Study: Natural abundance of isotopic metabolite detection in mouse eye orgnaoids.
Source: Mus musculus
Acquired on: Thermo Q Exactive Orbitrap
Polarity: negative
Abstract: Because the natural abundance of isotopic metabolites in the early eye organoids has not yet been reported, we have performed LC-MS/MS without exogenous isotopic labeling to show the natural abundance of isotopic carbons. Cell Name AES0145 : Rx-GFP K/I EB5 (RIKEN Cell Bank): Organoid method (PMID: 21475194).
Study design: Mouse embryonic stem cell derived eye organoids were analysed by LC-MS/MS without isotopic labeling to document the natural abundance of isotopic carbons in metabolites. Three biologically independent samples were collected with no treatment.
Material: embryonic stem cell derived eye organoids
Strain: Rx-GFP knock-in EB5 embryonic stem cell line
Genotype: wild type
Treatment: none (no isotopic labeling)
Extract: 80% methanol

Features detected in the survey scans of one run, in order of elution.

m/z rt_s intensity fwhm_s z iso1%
538.985 588 1.3e5 10 - -
363.004 588 1.2e5 10 - -
705.918 588 1.0e5 13 - -
609.938 588 9.7e4 13 - -
239.125 588 8.9e4 11 - -
209.114 588 7.8e4 11 - -
156.043 588 7.2e4 11 - -
352.928 588 6.5e4 6 - -
441.009 589 1.3e5 13 - -
280.104 589 1.1e5 11 - -
210.098 589 7.4e4 11 - -
130.051 591 7.5e5 16 1 8
509.959 591 5.5e5 13 1 16
666.976 591 1.6e5 10 - -
343.032 591 1.4e5 13 - -
156.939 591 1.2e5 24 - -
92.012 591 1.1e5 36 - -
589.095 591 1.1e5 8 - -
344.016 591 1.0e5 13 - -
116.038 591 1.0e5 143 - -
358.040 591 9.9e4 16 - -
764.956 591 9.8e4 8 - -
441.993 591 9.6e4 13 - -
116.025 591 9.5e4 13 - -
103.023 591 6.3e4 16 - -
410.999 591 5.4e4 18 - -
89.003 592 9.0e5 18 - -
471.019 592 6.4e5 11 1 13
373.042 592 5.4e5 15 1 15
568.998 592 4.5e5 10 - -
118.017 592 3.1e5 21 - -
530.056 592 3.0e5 10 - -
90.048 592 2.7e5 34 - -
277.027 592 2.4e5 18 - -
116.063 592 2.3e5 34 - -
186.052 592 2.3e5 11 - -
107.046 592 1.6e5 34 - -
188.056 592 1.4e5 13 - -
628.036 592 1.3e5 10 - -
351.961 592 1.2e5 16 - -
